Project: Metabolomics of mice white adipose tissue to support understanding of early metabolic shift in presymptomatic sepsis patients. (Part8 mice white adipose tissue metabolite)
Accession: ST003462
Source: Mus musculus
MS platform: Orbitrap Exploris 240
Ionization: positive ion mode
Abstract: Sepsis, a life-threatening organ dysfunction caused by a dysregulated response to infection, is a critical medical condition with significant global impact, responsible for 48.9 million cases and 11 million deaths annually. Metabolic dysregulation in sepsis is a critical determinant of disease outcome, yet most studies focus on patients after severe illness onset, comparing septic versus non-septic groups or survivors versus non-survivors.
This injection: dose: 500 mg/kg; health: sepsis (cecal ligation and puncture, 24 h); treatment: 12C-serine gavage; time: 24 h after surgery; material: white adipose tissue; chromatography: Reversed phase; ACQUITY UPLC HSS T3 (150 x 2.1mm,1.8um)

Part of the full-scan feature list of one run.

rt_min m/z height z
11.92 631.392 7.7e4 -
11.92 595.371 6.0e4 -
11.92 148.097 5.6e4 -
11.93 440.410 4.0e5 1
11.93 377.229 2.4e5 -
11.93 348.275 1.1e5 -
11.93 579.361 7.9e4 -
11.93 518.812 7.6e4 -
11.93 313.310 7.1e4 -
11.93 331.889 6.9e4 -
11.93 549.508 6.7e4 -
11.93 309.937 5.3e4 -
11.93 355.287 5.0e4 -
11.94 565.855 9.4e4 -
11.94 225.185 4.9e4 -
11.95 270.279 1.6e5 -
11.95 517.778 9.7e4 -
11.95 113.096 7.1e4 -
11.95 471.796 7.0e4 -
11.95 73.067 5.5e4 -
11.96 503.799 7.3e4 -
11.96 521.773 6.8e4 -
11.96 489.314 6.5e4 -
11.96 114.066 6.4e4 -
11.96 303.253 6.0e4 -
11.97 70.065 8.0e4 -
11.97 230.890 6.4e4 -
11.98 642.479 2.3e5 1
11.98 377.326 1.2e5 -
11.98 200.165 9.2e4 -
11.98 446.801 7.3e4 -
11.98 88.022 7.2e4 -
11.98 556.442 6.2e4 -
11.98 233.175 5.8e4 -
11.98 366.373 5.5e4 -
11.98 384.838 5.5e4 -
11.99 300.290 4.1e5 1
11.99 469.296 7.9e4 -
12.00 388.394 2.6e5 1
12.00 243.195 9.5e4 -
12.00 193.970 8.5e4 -
12.00 587.868 7.5e4 -
12.00 154.123 6.9e4 -
12.00 119.086 6.7e4 -
12.00 632.277 6.5e4 -
12.00 199.133 6.4e4 -
12.00 434.853 6.3e4 -
12.00 155.047 5.5e4 -
12.01 598.453 2.4e5 -
12.01 514.790 6.2e4 -
12.01 237.221 5.9e4 -
12.02 197.154 6.2e4 -
12.02 184.133 6.1e4 -
12.04 533.280 1.6e5 -
12.04 125.032 6.4e4 -
12.04 229.143 6.4e4 -
12.04 470.812 6.3e4 -
12.04 365.303 6.2e4 -
12.04 719.704 5.3e4 -
12.05 148.097 7.5e4 -
12.05 206.988 6.3e4 -
12.05 192.008 5.8e4 -
12.05 121.954 5.2e4 -
12.06 760.463 1.0e5 -
12.06 804.488 7.0e4 -
12.06 180.102 6.8e4 -
12.06 608.385 6.4e4 -
12.06 533.339 6.4e4 -
12.06 216.085 6.0e4 -
12.07 728.588 6.5e4 -
12.07 97.101 6.2e4 -
12.07 244.227 5.8e4 -
12.08 521.829 7.3e4 -
12.08 573.358 7.3e4 -
12.09 319.284 7.2e4 -
12.09 600.467 6.5e4 -
12.09 288.290 5.9e4 -
12.10 554.429 2.7e5 1
12.10 183.174 7.5e4 -
12.10 287.269 6.7e4 -
12.10 313.177 6.6e4 -
12.10 502.840 6.4e4 -
12.10 380.301 6.3e4 -
12.10 549.507 6.3e4 -
12.10 369.428 5.3e4 -
12.11 595.372 9.0e4 -
12.11 513.322 8.4e4 -
12.11 258.214 7.7e4 -
12.11 431.777 7.3e4 -
12.11 177.956 6.8e4 -
12.11 152.969 6.1e4 -
12.11 104.071 6.1e4 -
12.12 746.563 9.6e4 -
12.12 415.211 7.7e4 -
12.12 434.852 7.1e4 -
12.12 496.421 5.9e4 -
12.12 372.319 5.4e4 -
12.14 388.342 1.5e5 -
12.14 196.126 6.4e4 -
12.14 361.222 6.3e4 -
